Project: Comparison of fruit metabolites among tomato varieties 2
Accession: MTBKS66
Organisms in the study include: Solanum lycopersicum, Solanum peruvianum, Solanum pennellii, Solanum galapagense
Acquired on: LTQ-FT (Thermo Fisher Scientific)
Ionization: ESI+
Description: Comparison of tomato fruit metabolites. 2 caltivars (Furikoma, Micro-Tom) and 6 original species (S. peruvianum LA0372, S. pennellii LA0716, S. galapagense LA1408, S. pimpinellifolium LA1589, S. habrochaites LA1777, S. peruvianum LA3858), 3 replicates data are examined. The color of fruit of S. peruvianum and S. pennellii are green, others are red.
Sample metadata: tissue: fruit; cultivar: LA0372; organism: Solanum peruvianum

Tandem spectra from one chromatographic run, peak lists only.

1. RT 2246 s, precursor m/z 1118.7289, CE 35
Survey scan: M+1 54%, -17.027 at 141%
weak (0-10%): [470.3629 682.4308]
strong (10-100%): [668.4405 956.4536 1055.1382 1074.1714 1100.9480]

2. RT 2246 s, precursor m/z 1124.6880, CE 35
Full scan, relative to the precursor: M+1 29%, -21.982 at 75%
weak (0-10%): [864.5332 995.5851 1038.6440 1067.6885 1096.5281]
strong (10-100%): [1065.7812 1066.5923 1106.5708]

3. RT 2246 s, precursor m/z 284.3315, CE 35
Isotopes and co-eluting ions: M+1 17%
weak (0-10%): [89.9277 184.9787 186.2366]
strong (10-100%): [85.1096 103.0621 123.0952 147.0188 155.0464 171.9325 190.9306 210.2128 214.2029 222.8204 224.9673 228.9801 239.1891 240.2990 242.0835 246.0401 247.0720 248.1413 275.2146]

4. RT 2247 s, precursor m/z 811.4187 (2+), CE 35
weak (0-10%): [666.2065 666.9378 723.4910 727.8958 789.4003 793.2733 794.1490 801.8083 995.4250 1065.4036 1066.5688 1164.5580 1166.4445 1221.6274 1222.5687]
strong (10-100%): [680.2578 680.9614 722.8257 736.8459 737.5246 788.5499 1165.5012]

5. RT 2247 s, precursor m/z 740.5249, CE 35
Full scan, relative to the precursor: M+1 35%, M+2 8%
strong (10-100%): [599.3767]

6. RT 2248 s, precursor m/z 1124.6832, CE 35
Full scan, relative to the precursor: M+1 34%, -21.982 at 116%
weak (0-10%): [864.4996 994.5885 995.5828 1037.6074 1038.6190 1067.6042 1096.5537]
strong (10-100%): [1065.6360 1066.6108 1105.6543 1106.6204]

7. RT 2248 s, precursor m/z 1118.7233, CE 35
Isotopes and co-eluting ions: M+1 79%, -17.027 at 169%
strong (10-100%): [440.1516 485.3577 610.2238 680.8908 682.2844 720.3240 790.0966 795.4991 956.5522 982.4370 1058.4717 1082.4709 1100.8658]

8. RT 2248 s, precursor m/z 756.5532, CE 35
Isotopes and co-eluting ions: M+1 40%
strong (10-100%): [266.9630 291.0703 317.0234 346.3587 378.2202 452.7379 496.5267 500.1044 573.7044 601.0694 601.6805 615.5153 653.8218 693.3757 710.7999 720.1562 721.1608 722.0762 726.8426 738.3562 739.4401 746.7722]

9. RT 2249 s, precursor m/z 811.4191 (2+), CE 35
weak (0-10%): [666.9789 723.5815 727.7377 793.2208 793.8874 801.9677 994.3755 995.4609 1065.3955 1066.4659 1164.5288 1166.6282 1221.5029 1222.4854]
strong (10-100%): [666.2654 680.2328 681.0009 722.8405 736.7781 737.4789 788.4401 1165.5444]

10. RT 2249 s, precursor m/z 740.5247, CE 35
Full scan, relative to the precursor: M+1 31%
strong (10-100%): [599.3891]

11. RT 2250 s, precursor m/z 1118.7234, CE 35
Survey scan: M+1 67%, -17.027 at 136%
strong (10-100%): [372.2157 421.2183 664.3430 682.3298 833.3485 901.7754 953.3198 990.4683 998.8218 1000.0210 1063.4985 1095.7893]

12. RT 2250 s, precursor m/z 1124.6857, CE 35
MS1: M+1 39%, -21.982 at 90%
weak (0-10%): [995.6556 1038.7755 1067.7083 1096.6302]
strong (10-100%): [1066.5460 1106.5922]

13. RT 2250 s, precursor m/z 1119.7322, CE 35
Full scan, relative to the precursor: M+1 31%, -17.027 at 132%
strong (10-100%): [488.7718 607.2815 634.4291 649.3969 664.3290 827.5604 830.1659 840.4592 875.5553 887.9097 922.3004 957.5522 990.5785 1007.7242 1083.4950 1101.8337]

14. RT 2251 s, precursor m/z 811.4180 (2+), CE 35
weak (0-10%): [308.2930 666.3735 667.1161 681.4592 722.6835 723.4074 728.4413 737.9085 793.3154 794.0034 994.4397 1065.4061 1066.5034 1067.5394 1164.4187 1166.4722 1222.5223 1223.5052]
strong (10-100%): [680.3416 736.9063 788.5167 1165.5076]

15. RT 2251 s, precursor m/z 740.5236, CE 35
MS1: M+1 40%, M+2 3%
strong (10-100%): [599.3893]

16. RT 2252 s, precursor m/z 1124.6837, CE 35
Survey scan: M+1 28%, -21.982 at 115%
weak (0-10%): [864.5668 994.5717 995.6016 1038.6479 1067.5914 1096.6132]
strong (10-100%): [1065.5605 1066.5938 1105.7856 1106.6589]

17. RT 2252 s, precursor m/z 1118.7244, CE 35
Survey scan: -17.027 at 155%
strong (10-100%): [406.3106 485.1139 487.4711 609.4841 681.4141 779.6688 791.9015 832.4147 1080.4069 1101.1678]

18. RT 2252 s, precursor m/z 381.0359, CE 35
strong (10-100%): [312.0095 312.9652]

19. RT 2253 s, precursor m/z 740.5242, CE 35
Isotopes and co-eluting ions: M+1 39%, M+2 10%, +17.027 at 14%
strong (10-100%): [599.3834]

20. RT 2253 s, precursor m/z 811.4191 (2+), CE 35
weak (0-10%): [667.0870 723.4918 727.7376 789.3493 793.6542 802.0849 995.4957 1065.3113 1066.4550 1164.5520 1166.4717 1221.4374 1222.4502 1223.4680]
strong (10-100%): [666.2188 680.2153 680.9774 722.7840 736.7579 737.4638 788.4356 1165.4663]

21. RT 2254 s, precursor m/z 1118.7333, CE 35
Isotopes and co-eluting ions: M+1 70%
weak (0-10%): [561.6179 755.2435]
strong (10-100%): [609.4727 610.4641 648.3588 817.3151 892.4690 909.5548 969.9601 1061.8081 1100.6736]

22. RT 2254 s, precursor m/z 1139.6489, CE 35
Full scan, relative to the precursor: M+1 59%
weak (0-10%): [1010.5548 1053.5449 1082.5681 1111.5374]
strong (10-100%): [1081.5327 1121.6056]

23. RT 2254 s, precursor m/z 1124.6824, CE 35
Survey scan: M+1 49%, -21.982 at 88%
weak (0-10%): [994.4790 995.6099 1038.6556 1067.5974 1096.7501]
strong (10-100%): [1065.5834 1066.5658 1105.7556 1106.6555]

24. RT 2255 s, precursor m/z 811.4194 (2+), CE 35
weak (0-10%): [666.3344 667.0358 728.0156 793.6713 801.9979 994.3969 995.4227 1065.5093 1066.4784 1164.6321 1166.5026 1221.8120 1222.6382 1223.6890]
strong (10-100%): [680.2440 681.0623 723.0312 736.3403 737.0192 788.5578 1165.5564]

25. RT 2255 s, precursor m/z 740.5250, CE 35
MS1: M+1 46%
strong (10-100%): [599.3906]

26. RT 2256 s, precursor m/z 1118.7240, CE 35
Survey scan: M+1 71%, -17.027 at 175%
weak (0-10%): [339.3922 490.2272]
strong (10-100%): [328.9328 574.4469 609.2669 610.3773 682.4608 874.7743 1082.2910 1100.5782]

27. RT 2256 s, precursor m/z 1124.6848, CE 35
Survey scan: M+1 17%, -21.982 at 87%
weak (0-10%): [995.6343 1038.5480 1062.6396 1067.6309 1096.7545 1105.9170]
strong (10-100%): [1066.0157 1066.6578 1106.6714]

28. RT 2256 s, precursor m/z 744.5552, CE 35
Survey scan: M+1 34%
strong (10-100%): [603.5202]

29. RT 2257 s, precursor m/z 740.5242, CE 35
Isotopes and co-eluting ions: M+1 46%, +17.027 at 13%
strong (10-100%): [599.4069]

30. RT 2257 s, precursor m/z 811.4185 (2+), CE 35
weak (0-10%): [665.7927 681.5775 727.7391 728.5333 793.7253 802.1125 995.4721 1065.5907 1066.4855 1164.4873 1166.5565 1221.4801 1222.5615 1223.5808]
strong (10-100%): [666.4560 680.2766 680.8784 722.9545 736.7905 737.4974 788.5349 1165.5789]

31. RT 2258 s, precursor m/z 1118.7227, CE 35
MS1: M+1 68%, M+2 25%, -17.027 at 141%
strong (10-100%): [503.5156 585.8341 648.4314 663.4611 825.9059 946.1543 1060.4266 1072.6450 1086.4385]

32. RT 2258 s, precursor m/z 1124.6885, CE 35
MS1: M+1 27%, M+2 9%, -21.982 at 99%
weak (0-10%): [864.4547 994.6866 995.5740 1038.6421 1067.6912 1096.6642]
strong (10-100%): [1065.7771 1066.6523 1106.0386 1106.7034]

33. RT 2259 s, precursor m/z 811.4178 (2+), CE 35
weak (0-10%): [308.1825 666.9769 728.0458 737.8461 789.0417 793.4160 794.1459 802.1061 995.5048 1065.5168 1066.5304 1164.5891 1166.4270 1221.4601 1222.5471]
strong (10-100%): [666.2806 680.2137 680.9545 722.9105 736.9126 788.2812 1165.4944]

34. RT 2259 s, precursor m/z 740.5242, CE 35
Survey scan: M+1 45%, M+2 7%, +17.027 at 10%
strong (10-100%): [599.3821]

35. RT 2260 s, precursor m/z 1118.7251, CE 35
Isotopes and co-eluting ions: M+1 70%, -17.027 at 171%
strong (10-100%): [355.3347 451.0487 486.4276 609.1970 610.2280 681.8408 794.2231 809.6080 827.5474 872.5377 877.3116 906.8290 956.0372 1044.1890 1100.3651]

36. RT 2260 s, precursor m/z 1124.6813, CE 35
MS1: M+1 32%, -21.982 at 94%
weak (0-10%): [864.4744 994.5992 995.5413 1038.6854 1067.6724 1096.6790 1105.8164]
strong (10-100%): [1065.7347 1066.6478 1106.6188]

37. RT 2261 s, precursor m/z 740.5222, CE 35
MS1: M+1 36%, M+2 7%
strong (10-100%): [599.3652]

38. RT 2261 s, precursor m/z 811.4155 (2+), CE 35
weak (0-10%): [665.8436 666.5144 681.3945 727.9933 737.9191 793.3636 794.0325 802.2163 994.4685 995.5644 1065.4365 1066.5405 1166.4980 1221.5066 1222.5490]
strong (10-100%): [680.4177 723.0031 736.4405 737.0516 788.5298 1164.5544 1165.5483]

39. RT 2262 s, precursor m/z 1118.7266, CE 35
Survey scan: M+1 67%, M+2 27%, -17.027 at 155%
strong (10-100%): [645.5466 690.8386 695.3223 795.4302 850.6394 876.3198 892.7256 937.7081 955.8816 962.0049 992.7501 1036.8997 1058.2645 1082.7963 1086.8943 1100.6886 1101.3346]

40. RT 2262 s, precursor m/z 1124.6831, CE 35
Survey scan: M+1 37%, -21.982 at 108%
weak (0-10%): [864.5308 994.5216 995.5886 1038.6262 1067.6975 1096.6475 1105.6274]
strong (10-100%): [1065.5898 1066.5610 1106.6206]

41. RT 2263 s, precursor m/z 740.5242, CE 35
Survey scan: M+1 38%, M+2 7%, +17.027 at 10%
strong (10-100%): [599.4205]

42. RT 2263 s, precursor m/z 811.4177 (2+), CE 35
weak (0-10%): [681.4434 723.4973 727.9872 802.1799 994.3984 995.4112 1065.4011 1066.4841 1164.6121 1166.5984 1221.5488 1222.5170 1223.4858]
strong (10-100%): [666.3705 679.8026 680.4557 722.8072 736.7250 737.5093 788.5493 793.6873 1165.4839]

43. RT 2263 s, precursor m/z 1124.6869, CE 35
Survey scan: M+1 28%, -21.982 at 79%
weak (0-10%): [994.5795 995.5458 1038.5935 1067.6357 1096.6448]
strong (10-100%): [1065.6296 1066.6016 1105.7070 1106.6294]

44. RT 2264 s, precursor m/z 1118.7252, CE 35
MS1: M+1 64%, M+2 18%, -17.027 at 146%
weak (0-10%): [745.9443 896.4600]
strong (10-100%): [443.3851 513.8272 558.3992 666.3020 745.2087 791.6638 795.3339 905.0707 908.8665 943.1632 956.0593 1055.4916 1061.5190 1062.2639 1082.2329 1091.3290 1098.0146]

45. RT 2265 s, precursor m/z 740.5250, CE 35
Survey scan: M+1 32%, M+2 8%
strong (10-100%): [599.3810]

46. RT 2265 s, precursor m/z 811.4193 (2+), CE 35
weak (0-10%): [665.7617 681.4193 723.5167 728.1797 789.1041 794.4814 802.1669 995.4656 1065.3237 1066.4072 1067.5566 1164.4629 1166.6049 1222.4146]
strong (10-100%): [666.4907 680.3712 722.7875 736.7549 737.4562 788.3784 793.6032 1165.5289]

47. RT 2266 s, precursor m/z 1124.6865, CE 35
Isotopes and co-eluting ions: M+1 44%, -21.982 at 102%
weak (0-10%): [995.6995 1038.6008 1067.5735 1096.6788]
strong (10-100%): [1065.7585 1066.5959 1106.5366]

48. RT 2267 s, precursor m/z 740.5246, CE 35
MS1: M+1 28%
strong (10-100%): [599.4197]

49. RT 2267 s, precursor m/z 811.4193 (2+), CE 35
weak (0-10%): [308.2821 665.7724 727.8145 728.6255 793.2122 793.9029 801.9611 1065.5122 1066.5575 1067.5571 1164.5544 1166.4390 1222.5001 1223.4766]
strong (10-100%): [666.4494 680.2400 680.9850 722.9421 736.7662 737.4632 788.5181 1165.4778]

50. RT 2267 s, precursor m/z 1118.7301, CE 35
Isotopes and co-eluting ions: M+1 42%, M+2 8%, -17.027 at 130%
strong (10-100%): [365.2253 501.3729 610.5887 666.4254 680.9622 683.5029 696.1431 877.4446 898.5287 900.6768 920.2324 1100.8868]

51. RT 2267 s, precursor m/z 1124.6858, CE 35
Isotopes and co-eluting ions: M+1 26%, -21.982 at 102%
weak (0-10%): [994.5815 995.6281 1038.6052 1096.5691]
strong (10-100%): [1065.6956 1066.6440 1105.7329 1106.6410]

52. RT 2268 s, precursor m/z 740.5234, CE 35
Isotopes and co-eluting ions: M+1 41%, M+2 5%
strong (10-100%): [599.3627]

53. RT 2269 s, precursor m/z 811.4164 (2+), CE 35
weak (0-10%): [308.2798 728.4144 794.5856 801.8963 994.3477 995.4288 1065.3672 1066.5106 1164.5415 1166.6150 1221.7241 1222.5879 1223.6392]
strong (10-100%): [666.4512 679.9882 680.6218 722.9893 736.7996 737.4818 788.6070 793.6611 1165.5455]

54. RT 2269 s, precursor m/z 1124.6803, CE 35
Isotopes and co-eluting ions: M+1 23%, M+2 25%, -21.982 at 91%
weak (0-10%): [994.5283 995.5542 1038.5605 1067.6185 1096.7085 1105.7303]
strong (10-100%): [1065.5801 1066.5768 1106.6552]

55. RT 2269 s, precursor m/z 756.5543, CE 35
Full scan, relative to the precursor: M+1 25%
weak (0-10%): [313.2931 383.4708 485.3235]
strong (10-100%): [306.0960 308.0025 417.9760 465.1665 488.7959 496.2404 500.5052 502.1786 544.2808 545.4564 573.6761 615.7542 634.4684 667.8566 679.3981 685.1166 694.9445 738.3747 740.6109]

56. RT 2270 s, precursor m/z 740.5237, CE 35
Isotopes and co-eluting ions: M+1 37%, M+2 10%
strong (10-100%): [599.4227]

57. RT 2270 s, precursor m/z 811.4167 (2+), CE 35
weak (0-10%): [538.2179 666.8811 723.5285 728.0132 994.7226 995.5559 1065.4558 1066.4023 1067.5725 1164.5249 1166.4187 1221.5718 1222.5189]
strong (10-100%): [666.2360 680.2118 681.0174 722.8268 736.7897 737.4933 788.4842 793.7961 1165.4735]

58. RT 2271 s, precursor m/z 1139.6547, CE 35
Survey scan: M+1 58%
weak (0-10%): [1010.5034 1053.5461 1082.6500 1111.6770]
strong (10-100%): [1081.5764 1121.5874]

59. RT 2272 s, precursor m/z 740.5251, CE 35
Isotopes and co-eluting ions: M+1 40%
strong (10-100%): [599.4009]

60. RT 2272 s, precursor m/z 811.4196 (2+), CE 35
weak (0-10%): [667.0450 681.4464 728.1838 738.0459 793.2547 794.0075 995.5121 1065.4216 1066.4666 1067.5430 1166.5186 1221.5214 1223.5662]
strong (10-100%): [666.2324 680.3975 723.0642 736.4199 737.0245 788.5490 1164.7157 1165.5942 1222.4811]

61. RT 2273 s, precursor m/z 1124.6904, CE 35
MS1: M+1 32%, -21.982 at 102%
weak (0-10%): [864.5740 994.5681 995.5898 1037.5806 1038.6304 1067.6755 1096.5204]
strong (10-100%): [1065.6245 1066.6110 1105.5566 1106.5743]

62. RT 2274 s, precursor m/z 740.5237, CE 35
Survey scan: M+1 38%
strong (10-100%): [599.3823]

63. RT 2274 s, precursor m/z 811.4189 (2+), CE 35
weak (0-10%): [308.1559 681.3273 728.1060 789.4714 793.1445 793.9615 802.0328 994.4005 995.4360 1065.4030 1066.3750 1166.5427 1221.7471 1222.6298]
strong (10-100%): [666.4720 680.4313 722.9507 736.8187 737.5217 788.4813 1164.5674 1165.5135]
